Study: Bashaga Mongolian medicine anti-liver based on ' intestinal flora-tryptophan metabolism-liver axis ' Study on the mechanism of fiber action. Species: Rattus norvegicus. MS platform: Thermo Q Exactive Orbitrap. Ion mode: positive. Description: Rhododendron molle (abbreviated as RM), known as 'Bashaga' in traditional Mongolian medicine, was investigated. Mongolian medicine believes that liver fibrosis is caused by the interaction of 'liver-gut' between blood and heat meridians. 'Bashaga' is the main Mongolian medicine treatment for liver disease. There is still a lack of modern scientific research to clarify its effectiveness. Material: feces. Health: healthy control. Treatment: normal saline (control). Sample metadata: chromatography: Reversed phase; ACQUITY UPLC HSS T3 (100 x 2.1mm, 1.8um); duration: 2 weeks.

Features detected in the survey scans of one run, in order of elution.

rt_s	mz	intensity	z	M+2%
184	425.2653	2.4e5	-	-
184	166.9834	2.3e5	-	-
184	356.2184	2.0e5	-	-
186	165.9833	1.9e6	-	-
186	152.9952	1.7e6	-	-
186	171.9933	1.6e6	-	-
186	344.0335	1.6e6	-	-
186	158.0968	1.6e6	-	-
186	114.0919	1.5e6	-	-
186	161.0475	1.5e6	-	-
186	211.1081	1.3e6	-	-
186	110.5223	1.3e6	-	-
186	333.1813	1.3e6	-	-
186	429.2966	1.2e6	1	-
186	349.0121	1.1e6	-	-
186	438.2395	1.0e6	-	-
186	251.1757	9.9e5	-	-
186	148.0395	9.9e5	-	-
186	109.0229	9.8e5	-	-
186	316.2127	8.7e5	-	-
186	107.0736	8.4e5	-	-
186	359.2292	8.3e5	-	-
186	332.2181	8.3e5	-	-
186	343.0255	7.8e5	-	-
186	373.2449	7.6e5	-	-
186	155.9909	7.5e5	-	-
186	211.1443	7.5e5	-	-
186	212.1284	7.1e5	-	-
186	355.2229	6.8e5	-	-
186	291.1343	6.5e5	-	-
186	311.1967	6.1e5	-	-
186	262.1190	5.9e5	-	-
186	288.1710	5.6e5	-	-
186	336.1920	5.4e5	-	-
186	268.1662	5.2e5	-	-
186	498.2812	5.2e5	-	-
186	289.1182	5.1e5	-	-
186	313.1628	5.0e5	-	-
186	150.0917	4.9e5	-	-
186	211.1697	4.8e5	-	-
186	236.1649	4.6e5	-	-
186	301.0857	4.6e5	-	-
186	302.1503	4.6e5	-	-
186	283.2019	4.5e5	-	-
186	304.1660	4.3e5	-	-
186	166.9910	4.3e5	-	-
186	335.1968	4.1e5	-	-
186	293.1864	3.8e5	-	-
186	105.0705	3.8e5	-	-
186	261.0862	3.7e5	-	-
186	281.1001	3.6e5	-	-
186	283.1154	3.2e5	-	-
186	345.0980	3.2e5	-	-
186	342.2392	3.1e5	-	-
186	330.2025	3.0e5	-	-
186	167.9822	2.7e5	-	-
186	138.4803	2.5e5	-	-
186	338.2075	2.4e5	-	-
186	181.9781	2.3e5	-	-
188	239.1029	1.5e6	-	-
188	225.1488	1.1e6	-	-
188	207.1384	1.0e6	-	-
188	248.1648	9.0e5	-	-
188	302.2075	8.5e5	-	-
188	285.1811	8.0e5	-	-
188	323.1967	6.7e5	-	-
188	342.2026	6.0e5	-	-
188	375.1919	5.0e5	-	-
188	161.1328	4.8e5	-	-
188	289.1553	4.3e5	-	-
188	381.1911	3.3e5	-	-
188	202.0865	3.2e5	-	-
188	482.2867	3.0e5	-	-
188	241.1074	2.7e5	-	-
188	380.2182	2.5e5	-	-
188	338.1964	2.3e5	-	-
188	174.9538	2.3e5	-	-
190	333.1336	1.7e6	-	-
190	251.1645	1.3e6	1	-
190	382.1315	7.7e5	-	-
190	178.0502	5.9e5	-	-
190	234.1491	3.4e5	-	-
192	232.1910	8.6e5	-	-
192	297.1125	5.5e5	-	-
192	344.2544	4.2e5	-	-
192	313.1185	4.1e5	-	-
194	177.1277	1.4e6	-	-
194	267.1205	1.4e6	-	-
194	217.1590	7.8e5	-	-
194	230.1754	7.5e5	-	-
194	150.0270	5.9e5	-	-
194	151.0757	3.5e5	-	-
194	180.0659	2.3e5	-	-
194	161.0600	2.0e5	-	-
196	336.2383	1.7e6	-	-
196	365.2335	1.5e6	1	-
196	588.4100	1.2e6	-	-
196	367.1318	3.8e5	-	-
196	487.3496	3.7e5	-	-
198	462.2889	1.5e6	-	-
198	484.3024	1.4e6	1	-
198	225.1237	1.4e6	-	-
198	252.1599	1.3e6	-	-
198	437.1713	1.1e6	-	-
198	577.3349	9.9e5	-	-
198	466.2920	8.9e5	-	-
198	150.0586	8.1e5	-	-
198	181.1226	8.0e5	-	-
198	475.3393	7.3e5	-	-
198	250.1806	7.1e5	-	-
198	167.1070	6.7e5	-	-
198	283.7178	5.6e5	-	-
198	417.1574	5.4e5	-	-
198	181.0863	3.2e5	-	-
198	185.1176	2.6e5	-	-
201	128.0499	1.9e6	-	-
201	164.5230	1.3e6	-	-
201	411.2861	1.3e6	1	-
201	147.1171	1.3e6	-	-
201	202.1230	1.2e6	-	-
201	287.0117	1.1e6	-	-
201	208.0973	1.0e6	-	-
201	324.0897	9.5e5	-	-
201	385.2207	8.6e5	-	-
201	286.2381	8.0e5	-	-
201	149.0965	7.6e5	-	-
201	242.1543	6.5e5	-	-
201	241.1438	6.0e5	-	-
201	175.1121	5.9e5	-	-
201	223.1333	5.6e5	-	-
201	165.1278	4.3e5	-	-
201	409.2715	4.1e5	-	-
201	163.1484	4.0e5	-	-
201	266.1756	3.8e5	-	-
201	155.0706	3.3e5	-	-
201	459.3440	3.1e5	-	-
201	368.2434	2.7e5	-	-
201	195.1021	2.7e5	-	-
201	429.2471	2.7e5	-	-
201	549.2923	2.6e5	-	-
201	304.1912	2.4e5	-	-
201	309.1316	2.4e5	-	-
201	107.0861	2.3e5	-	-
201	125.0602	2.2e5	-	-
203	119.0860	1.3e6	-	-
203	207.1020	1.2e6	-	-
203	165.0914	1.0e6	-	-
203	315.1231	8.8e5	-	-
203	302.5653	8.7e5	-	-
203	137.0964	8.4e5	-	-
203	161.0965	8.4e5	-	-
203	243.1231	7.4e5	-	-
203	266.1391	7.2e5	-	-
203	260.2224	7.2e5	-	-
203	151.1121	6.9e5	-	-
203	189.0914	5.9e5	-	-
203	227.1646	5.1e5	-	-
203	117.0704	4.8e5	-	-
203	283.1548	3.9e5	-	-
203	223.0971	3.6e5	-	-
203	965.9289	3.0e5	-	-
203	415.2676	2.8e5	-	-
203	201.1278	2.5e5	-	-
203	329.1025	2.5e5	-	-
205	394.2804	1.8e6	-	-
205	177.1642	1.4e6	-	-
205	196.0172	1.3e6	-	-
205	187.1486	1.0e6	-	-
205	237.1489	9.7e5	-	-
205	145.1015	9.6e5	-	-
205	209.1540	8.5e5	-	-
205	379.3066	8.3e5	-	-
205	231.1384	8.1e5	-	-
205	255.1595	7.4e5	-	-
205	193.0500	7.3e5	-	-
205	401.2880	6.6e5	-	-
205	138.9956	6.5e5	-	-
205	175.1485	6.2e5	-	-
205	265.1438	6.1e5	-	-
205	470.2658	5.5e5	-	-
205	191.1434	5.0e5	-	-
205	267.0432	4.9e5	-	-
205	280.1912	4.9e5	-	-
205	173.1329	4.7e5	-	-
205	193.0864	4.2e5	-	-
205	214.2169	4.2e5	-	-
205	195.1747	3.7e5	-	-
205	205.1228	3.6e5	-	-
205	290.1755	3.5e5	-	-
205	185.1329	3.3e5	-	-
205	313.1636	3.3e5	-	-
205	213.1853	3.3e5	-	-
205	153.0913	3.1e5	-	-
205	123.0808	3.1e5	-	-
205	361.2955	3.0e5	-	-
205	111.5223	2.9e5	-	-
205	279.2071	2.5e5	-	-
205	264.1963	2.5e5	-	-
205	285.2065	2.3e5	-	-
205	129.0703	2.2e5	-	-
205	157.1016	2.2e5	-	-
205	136.0219	1.8e5	-	-
207	241.1802	1.2e6	-	-
207	205.1592	1.1e6	-	-
207	390.2856	9.4e5	-	-
207	158.1907	8.9e5	-	-
207	285.1125	8.8e5	-	-
207	255.2111	8.8e5	-	-
207	331.1184	8.6e5	-	-
207	166.0866	8.4e5	-	-
207	131.0859	8.0e5	-	-
207	303.1707	7.9e5	-	-
207	346.2594	7.2e5	-	-
207	235.1333	7.0e5	-	-
207	446.2949	6.3e5	-	-
207	491.3237	5.9e5	-	-
207	331.2273	5.6e5	-	-
207	435.2866	5.0e5	-	-
207	330.2644	4.9e5	-	-
207	617.3315	4.2e5	-	-
207	299.1848	3.7e5	-	-
207	269.1384	3.3e5	-	-
207	347.1859	3.3e5	-	-
207	121.0653	2.3e5	-	-
207	373.2590	2.0e5	-	-
209	226.1077	1.6e6	-	-
209	313.2378	1.1e6	1	-
209	365.1963	8.7e5	-	-
209	349.2590	8.3e5	-	-
209	307.1907	8.2e5	-	-
209	326.2693	8.2e5	-	-
209	532.2696	8.0e5	-	-
209	207.0656	7.3e5	-	-
209	311.0919	7.2e5	-	-
209	489.3076	5.8e5	-	-
209	289.1802	5.4e5	-	-
209	344.2800	5.3e5	-	-
209	183.1020	5.2e5	-	-
209	135.0808	4.4e5	-	-
209	271.1544	4.3e5	-	-
209	625.3604	4.1e5	-	-
209	249.1120	3.2e5	-	-
209	133.0652	3.1e5	-	-
209	465.3219	3.1e5	-	-
209	257.1752	3.0e5	-	-
209	343.2117	2.7e5	-	-
211	591.3184	1.1e6	-	-
211	150.0917	9.4e5	-	-
211	439.3182	7.4e5	-	-
211	149.0601	5.4e5	-	-
211	363.2173	5.0e5	-	-
211	335.1859	4.0e5	-	-
211	113.0173	3.0e5	-	-
213	385.0374	1.9e6	-	-
213	426.0640	1.6e6	-	-
213	621.2923	1.5e6	-	-
213	371.2415	1.4e6	-	-
213	383.2051	1.1e6	-	-
213	331.2483	1.1e6	-	-
213	448.2806	8.8e5	-	-
213	229.1439	7.8e5	-	-
213	416.3378	7.7e5	-	-
213	134.0604	7.2e5	-	-
213	432.2967	6.1e5	-	-
213	406.2343	6.1e5	-	-
213	288.2174	5.8e5	-	-
213	273.1685	5.6e5	-	-
213	168.1023	5.4e5	-	-
213	427.2315	4.4e5	-	-
213	217.1227	4.0e5	-	-
213	627.3390	3.9e5	-	-
213	339.1796	3.7e5	-	-
213	374.2906	3.3e5	-	-
213	381.1900	3.1e5	-	-
213	416.3014	3.1e5	-	-
213	337.1633	2.7e5	-	-
213	428.3015	2.7e5	-	-
215	251.1283	7.3e5	-	-
218	284.0585	1.9e6	-	-
218	273.2217	7.1e5	-	-
218	472.2441	4.1e5	-	-
218	171.1020	3.8e5	-	-
218	179.1434	2.7e5	-	-
218	215.1435	2.7e5	-	-
220	417.3330	1.9e6	1	-
220	494.3115	1.7e6	-	-
220	347.2434	1.5e6	-	-
220	321.1815	1.3e6	-	-
220	337.2376	1.1e6	1	-
220	411.1920	1.0e6	-	-
220	413.2521	1.0e6	-	-
220	476.3011	1.0e6	-	-
220	329.2328	8.2e5	-	-
220	445.2954	6.7e5	-	-
220	265.1803	6.5e5	-	-
220	430.3172	6.3e5	-	-
220	283.1908	5.8e5	-	-
220	123.0407	5.4e5	-	-
220	417.2758	5.3e5	-	-
220	147.0808	5.2e5	-	-
220	453.2981	5.0e5	-	-
220	436.2695	5.0e5	-	-
220	304.1914	4.9e5	-	-
220	341.1955	4.9e5	-	-
220	376.2120	4.5e5	-	-
220	125.0966	4.5e5	-	-
220	421.2586	4.3e5	-	-
220	443.2799	4.0e5	-	-
220	219.1746	4.0e5	-	-
220	407.2057	3.9e5	-	-
220	409.2207	3.7e5	-	-
220	341.2692	3.6e5	-	-
220	263.1284	3.5e5	-	-
220	375.2649	3.2e5	-	-
220	123.0809	3.1e5	-	-
220	189.1277	3.1e5	-	-
220	469.2944	3.0e5	-	-
220	491.3007	3.0e5	-	-
220	363.1794	2.9e5	-	-
220	439.2849	2.8e5	-	-
220	424.2803	2.6e5	-	-
220	163.0757	2.6e5	-	-
220	373.1300	2.5e5	-	-
220	169.1226	2.5e5	-	-
220	293.1380	2.4e5	-	-
220	293.1752	2.3e5	-	-
220	107.0497	2.2e5	-	-
220	425.2689	2.2e5	-	-
222	269.2115	1.8e6	-	-
222	251.2010	1.8e6	-	-
222	219.1384	1.3e6	-	-
222	413.3038	1.3e6	-	-
222	419.2915	9.2e5	-	-
222	415.3189	8.6e5	-	-
222	411.2361	8.3e5	1	-
222	359.2697	7.8e5	-	-
222	323.2585	7.4e5	-	-
222	397.2567	7.1e5	-	-
222	326.1963	6.8e5	-	-
222	281.1751	6.3e5	-	-
222	399.2724	6.3e5	-	-
222	323.1855	5.4e5	-	-
222	305.2477	4.8e5	-	-
222	109.1018	4.3e5	-	-
222	363.3111	4.1e5	-	-
222	305.1754	4.0e5	-	-
222	433.2205	3.8e5	-	-
222	565.3718	3.4e5	-	-
222	425.2154	3.3e5	-	-
222	297.2218	3.1e5	-	-
222	473.2904	2.8e5	-	-
222	155.1070	2.8e5	-	-
222	357.2635	2.7e5	-	-
222	419.2431	2.5e5	-	-
222	167.0706	2.5e5	-	-
222	336.2258	2.1e5	-	-
222	352.2209	1.9e5	-	-
222	435.2370	1.9e5	-	-
222	287.1646	1.7e5	-	-
224	327.2168	1.7e6	1	16
224	480.3176	1.7e6	1	-
224	269.1752	8.1e5	-	-
224	186.2220	6.6e5	-	-
224	321.1696	5.4e5	-	-
224	505.3157	4.8e5	-	-
224	467.2770	4.4e5	-	-
224	345.2276	3.8e5	-	-
224	385.2934	3.5e5	-	-
224	405.1914	3.4e5	-	-
224	401.2693	3.4e5	-	-
224	430.2263	3.3e5	-	-
224	477.3216	3.2e5	-	-
224	123.1172	2.8e5	-	-
224	458.3350	1.7e5	-	-
224	485.2891	1.7e5	-	-
226	246.2431	1.9e6	-	-
226	432.2420	1.1e6	1	-
226	239.1281	9.7e5	-	-
226	403.3536	6.6e5	-	-
226	221.1176	5.3e5	-	-
226	203.1070	4.2e5	-	-
226	345.3004	3.9e5	-	-
226	114.0739	2.9e5	-	-
226	607.3131	2.8e5	-	-
228	405.2641	1.6e6	1	-
228	110.5222	9.2e5	-	-
228	351.2321	5.4e5	-	-
231	387.2531	1.5e6	1	-
231	335.2220	8.7e5	-	-
231	346.1654	8.6e5	-	-
231	111.5223	4.7e5	-	-
231	414.3073	4.1e5	-	-
231	414.2316	2.9e5	-	-
231	309.1695	2.7e5	-	-
231	357.2432	2.6e5	-	-
231	340.2568	2.5e5	-	-
231	420.2956	2.5e5	-	-
231	261.1852	2.3e5	-	-
231	132.1022	1.7e5	-	-
233	375.3221	1.8e6	-	-
